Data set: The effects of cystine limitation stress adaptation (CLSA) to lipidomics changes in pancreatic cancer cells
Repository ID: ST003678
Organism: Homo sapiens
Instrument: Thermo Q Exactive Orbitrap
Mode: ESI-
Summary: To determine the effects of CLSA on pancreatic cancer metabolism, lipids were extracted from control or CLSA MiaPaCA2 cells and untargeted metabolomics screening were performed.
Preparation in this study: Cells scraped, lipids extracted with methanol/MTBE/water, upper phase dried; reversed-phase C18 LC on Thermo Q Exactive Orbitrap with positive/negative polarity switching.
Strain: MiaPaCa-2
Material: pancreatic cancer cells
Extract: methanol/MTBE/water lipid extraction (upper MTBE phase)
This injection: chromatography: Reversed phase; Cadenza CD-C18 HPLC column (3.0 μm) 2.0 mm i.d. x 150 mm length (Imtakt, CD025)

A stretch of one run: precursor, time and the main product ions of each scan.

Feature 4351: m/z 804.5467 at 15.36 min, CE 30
# >50%
78.959, 152.997, 299.260
# 10-50%
281.249, 435.252, 453.263
# <10%
144.031, 151.036, 211.206, 228.068, 253.218, 465.567, 611.165

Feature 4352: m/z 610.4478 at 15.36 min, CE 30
# >50%
550.423
# 10-50%
61.988, 71.967, 180.112

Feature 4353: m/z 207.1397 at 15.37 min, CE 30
# >50%
207.140
# 10-50%
118.994, 162.984
# <10%
61.988, 87.926, 92.997, 103.921, 123.007, 139.002, 142.994, 163.005, 166.993, 181.010, 186.999, 191.183

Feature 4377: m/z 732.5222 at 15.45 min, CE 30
# >50%
281.249
# 10-50%
271.228
# <10%
140.013, 642.988

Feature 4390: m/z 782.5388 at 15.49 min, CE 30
# >50%
69.019
# 10-50%
61.988, 343.229, 438.299
# <10%
71.886, 93.870, 118.846, 122.988, 551.997

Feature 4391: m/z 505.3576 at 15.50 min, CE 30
# >50%
221.086
# 10-50%
87.009
# <10%
57.034, 61.988, 79.958, 91.971, 97.067, 112.987, 168.819, 296.109, 298.099, 335.807, 340.982

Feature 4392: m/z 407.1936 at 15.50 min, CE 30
# >50%
61.988
# 10-50%
57.034, 57.067, 68.975, 87.010, 149.973, 155.063, 239.054, 245.813, 277.310, 288.245, 296.339, 310.815, 351.743, 368.804

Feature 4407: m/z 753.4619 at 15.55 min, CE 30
# >50%
199.171, 241.012, 255.233
# 10-50%
68.951, 68.953, 78.959, 152.997, 223.002, 259.023, 297.039, 391.226, 553.278, 753.462
# <10%
72.042, 79.982, 96.971, 111.137, 115.922, 155.953, 208.163, 227.202, 260.212, 335.164, 497.217, 552.285, 570.790, 571.289, 716.223

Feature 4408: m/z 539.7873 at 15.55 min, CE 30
# >50%
61.988, 150.878, 160.124, 239.158, 457.243
# 10-50%
64.071, 76.927, 163.921, 214.852, 253.996, 301.735, 467.230, 503.803

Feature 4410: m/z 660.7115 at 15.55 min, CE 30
# >50%
55.957, 78.992, 86.021, 124.081, 233.146, 253.993, 335.131, 420.374, 476.667, 581.686, 622.088

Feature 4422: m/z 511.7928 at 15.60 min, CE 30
# >50%
61.988
# 10-50%
61.085, 124.893, 158.025, 166.070, 187.098, 233.050, 260.159, 270.022, 305.100, 324.135, 432.777, 469.321

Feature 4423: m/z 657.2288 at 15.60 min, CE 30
# >50%
61.988

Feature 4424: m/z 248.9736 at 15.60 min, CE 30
# >50%
248.974
# 10-50%
112.987
# <10%
228.990

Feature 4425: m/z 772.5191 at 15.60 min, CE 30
# >50%
227.202
# 10-50%
251.202, 253.218, 277.218
# <10%
168.044, 224.070, 415.102

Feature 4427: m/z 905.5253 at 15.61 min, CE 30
# >50%
241.012, 303.234
# 10-50%
78.959, 152.997, 223.002, 601.279
# <10%
96.971, 259.022, 259.243, 261.893, 279.233, 290.842, 297.038, 304.237, 332.690, 439.226, 649.579, 773.768, 855.244, 905.529

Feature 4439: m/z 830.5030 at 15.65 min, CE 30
# >50%
152.997, 279.233
# 10-50%
78.959, 223.891, 227.202, 227.812, 238.057, 244.018, 285.241, 388.976, 441.035, 476.013, 552.193, 582.760, 695.440, 770.027, 797.017

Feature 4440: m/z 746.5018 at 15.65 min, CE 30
# >50%
227.202, 251.202, 281.248
# 10-50%
52.074, 54.980, 59.042, 61.988, 65.083, 75.969, 78.959, 180.164, 227.791, 358.312, 477.455, 520.015, 524.827, 537.465, 594.072, 676.958, 682.210, 735.953

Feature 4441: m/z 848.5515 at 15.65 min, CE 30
# >50%
279.233
# 10-50%
277.217, 301.217, 303.234
# <10%
61.988, 122.943, 139.045, 168.044, 224.070, 281.249, 310.758, 348.712, 411.035, 418.956, 522.880, 760.489

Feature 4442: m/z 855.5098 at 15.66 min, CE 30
# >50%
241.013, 253.218, 303.233
# 10-50%
78.959, 152.997, 223.002, 297.040
# <10%
68.090, 71.890, 140.968, 154.087, 158.982, 164.800, 227.202, 287.233, 367.404, 389.211, 457.133, 502.778, 529.831, 688.660, 713.242, 847.618

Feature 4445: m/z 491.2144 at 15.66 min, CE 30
# >50%
61.988, 68.957
# 10-50%
68.959, 86.990, 87.009, 145.051, 342.077, 348.191, 483.091
# <10%
73.969, 76.936, 99.046, 425.409, 453.396

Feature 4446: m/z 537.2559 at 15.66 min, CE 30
# >50%
68.954
# 10-50%
61.988, 64.967, 66.944, 68.956, 68.996, 83.084, 87.009, 112.987, 137.039, 175.996, 213.852, 216.023, 226.020, 316.257, 348.228, 460.930

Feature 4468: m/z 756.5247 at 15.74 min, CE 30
# >50%
303.233
# 10-50%
281.249, 295.228
# <10%
62.967, 112.987, 130.076, 181.822, 235.831, 259.244, 265.954, 270.980, 317.213, 392.259, 410.267, 412.256, 438.299, 458.881, 604.839

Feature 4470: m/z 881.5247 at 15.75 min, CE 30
# >50%
241.013, 253.218, 329.249
# 10-50%
78.959, 152.997, 223.002, 297.039, 578.895
# <10%
80.027, 84.030, 122.845, 456.085, 465.241, 502.214, 573.664, 605.313, 627.294, 726.841, 758.343, 815.464

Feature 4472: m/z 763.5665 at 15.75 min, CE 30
# >50%
168.044, 703.542
# 10-50%
61.988, 95.042, 112.078, 158.077, 202.173, 227.799, 271.285, 397.456, 476.561, 525.432, 525.846, 722.435
# <10%
213.116

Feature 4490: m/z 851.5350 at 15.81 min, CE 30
# >50%
241.012, 255.233, 297.244
# 10-50%
78.959, 152.997, 391.226
# <10%
69.932, 112.987, 127.159, 292.364, 323.392, 382.395, 389.165, 553.278, 555.835, 629.608, 851.530

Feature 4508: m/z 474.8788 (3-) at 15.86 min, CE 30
# >50%
112.987, 116.248, 145.051, 165.749, 169.789, 174.455, 217.464, 230.886, 247.598, 515.503, 678.345, 960.116, 963.140, 1085.354, 1209.468

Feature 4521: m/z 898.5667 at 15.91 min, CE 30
# >50%
303.233
# 10-50%
259.243, 283.243, 327.233
# <10%
70.069, 78.959, 168.044, 224.070, 304.237

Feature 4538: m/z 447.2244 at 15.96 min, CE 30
# >50%
87.009
# 10-50%
55.065, 84.894, 99.046, 112.987, 113.026, 148.186, 174.957, 225.755, 285.197, 303.007, 385.392, 420.839, 439.955

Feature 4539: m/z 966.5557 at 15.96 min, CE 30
# >50%
112.987
# <10%
109.124, 169.944, 219.994, 303.234, 348.193, 377.663, 442.359, 446.288, 474.755, 498.408, 587.236, 642.933, 687.533, 878.334

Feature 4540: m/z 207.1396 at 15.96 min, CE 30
# >50%
207.140
# 10-50%
118.994, 162.984
# <10%
61.988, 87.009, 103.921, 123.008, 139.002, 142.993, 163.005, 163.077, 166.993, 181.010, 186.999

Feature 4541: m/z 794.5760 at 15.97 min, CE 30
# >50%
303.234
# <10%
68.976, 76.048, 214.087, 255.233, 259.243, 280.188, 331.918, 351.042, 445.054, 483.697, 508.342

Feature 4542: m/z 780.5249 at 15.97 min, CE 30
# >50%
125.147, 265.006, 567.942, 675.814

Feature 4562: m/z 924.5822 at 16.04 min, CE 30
# >50%
329.249
# 10-50%
168.044, 224.070, 283.244, 285.259, 327.233
# <10%
78.959, 229.196, 330.253

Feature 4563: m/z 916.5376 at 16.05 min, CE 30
# >50%
112.987
# <10%
253.218

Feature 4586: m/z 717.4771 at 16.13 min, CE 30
# >50%
253.218
# 10-50%
152.997
# <10%
74.951, 297.733, 329.080, 358.914, 458.714, 468.535, 584.283, 624.784, 630.827

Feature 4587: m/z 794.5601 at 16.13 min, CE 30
# >50%
255.233
# 10-50%
271.228
# <10%
168.044, 225.223, 256.236, 303.233

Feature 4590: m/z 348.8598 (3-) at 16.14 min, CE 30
# >50%
87.009, 97.260, 97.263
# 10-50%
88.443, 95.051, 99.046, 111.047, 111.154, 112.987, 113.062, 145.052, 155.932, 176.467, 193.795, 215.498, 224.894, 245.021, 259.400, 293.931, 339.523, 399.701, 455.499, 464.822, 696.587, 761.713, 781.515, 793.048, 1033.606

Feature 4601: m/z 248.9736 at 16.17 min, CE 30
# >50%
248.973
# 10-50%
112.987
# <10%
103.921, 228.990

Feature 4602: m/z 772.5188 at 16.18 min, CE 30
# >50%
251.202, 253.218
# <10%
61.941, 158.811, 159.121, 162.845, 168.045, 224.070, 277.218, 302.203, 352.027, 392.941, 415.449, 582.045

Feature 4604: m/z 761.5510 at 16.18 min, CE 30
# >50%
168.044
# 10-50%
78.959, 701.529
# <10%
122.986, 279.233, 323.148

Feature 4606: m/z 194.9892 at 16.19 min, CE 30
# >50%
130.994
# <10%
154.994, 194.990

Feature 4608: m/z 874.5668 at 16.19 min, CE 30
# >50%
301.218, 303.233, 305.249
# 10-50%
224.069, 279.233, 737.324
# <10%
63.005, 76.922, 77.099, 103.879, 140.889, 145.076, 164.998, 244.288, 361.755, 391.356, 421.266

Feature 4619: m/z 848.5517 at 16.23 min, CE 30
# >50%
253.218
# 10-50%
283.243, 327.233
# <10%
168.044, 224.070, 254.220, 478.295

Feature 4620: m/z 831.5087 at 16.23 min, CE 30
# >50%
241.012, 253.218, 279.233
# 10-50%
119.069, 209.951, 243.268, 261.278, 331.044, 339.664, 398.669, 415.226, 548.577, 577.282, 634.947, 682.395, 761.226

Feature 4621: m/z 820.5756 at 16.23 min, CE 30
# >50%
281.249
# 10-50%
271.228, 283.265
# <10%
78.959, 152.997, 168.044, 295.227

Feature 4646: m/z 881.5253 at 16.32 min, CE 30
# >50%
241.012, 279.233, 281.249, 303.233
# 10-50%
68.929, 78.959, 152.997, 223.001, 259.022, 297.039, 301.218, 415.226, 417.242, 577.279, 881.522
# <10%
96.971, 257.228, 315.049, 570.143, 579.295, 706.664, 711.501, 759.070, 762.538, 790.303, 828.148

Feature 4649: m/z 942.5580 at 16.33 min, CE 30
# >50%
112.987
# <10%
107.065, 153.000, 227.991, 279.233, 351.381, 448.185, 515.710, 543.240, 544.751, 555.649, 602.468

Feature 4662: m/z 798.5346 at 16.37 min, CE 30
# >50%
227.202
# 10-50%
251.202, 253.217, 277.217, 279.233, 303.233
# <10%
58.914, 62.010, 86.868, 95.870, 139.009, 141.816, 252.291, 266.047, 271.160, 294.120, 305.808, 347.044, 395.066, 435.762, 436.207, 572.885, 637.024, 789.650

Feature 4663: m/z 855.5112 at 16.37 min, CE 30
# >50%
241.012, 255.233, 301.218
# 10-50%
152.997, 223.002, 227.958, 272.886, 391.227
# <10%
61.003, 85.046, 98.037, 127.830, 135.087, 227.948, 259.022, 303.092, 320.739, 355.785, 467.782, 553.278, 556.382, 598.901, 799.522

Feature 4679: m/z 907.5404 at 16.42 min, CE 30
# >50%
241.012, 303.233, 305.249
# 10-50%
69.960, 78.959, 152.997, 441.242, 907.535
# <10%
85.889, 96.971, 103.134, 144.856, 183.941, 223.002, 242.013, 259.244, 297.038, 304.237, 306.252, 407.792, 459.254, 603.294

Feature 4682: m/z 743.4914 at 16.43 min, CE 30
# >50%
253.218, 279.233
# 10-50%
152.997
# <10%
90.866, 114.907, 125.114, 353.932, 355.093, 395.774, 410.901, 479.764, 576.980, 613.754
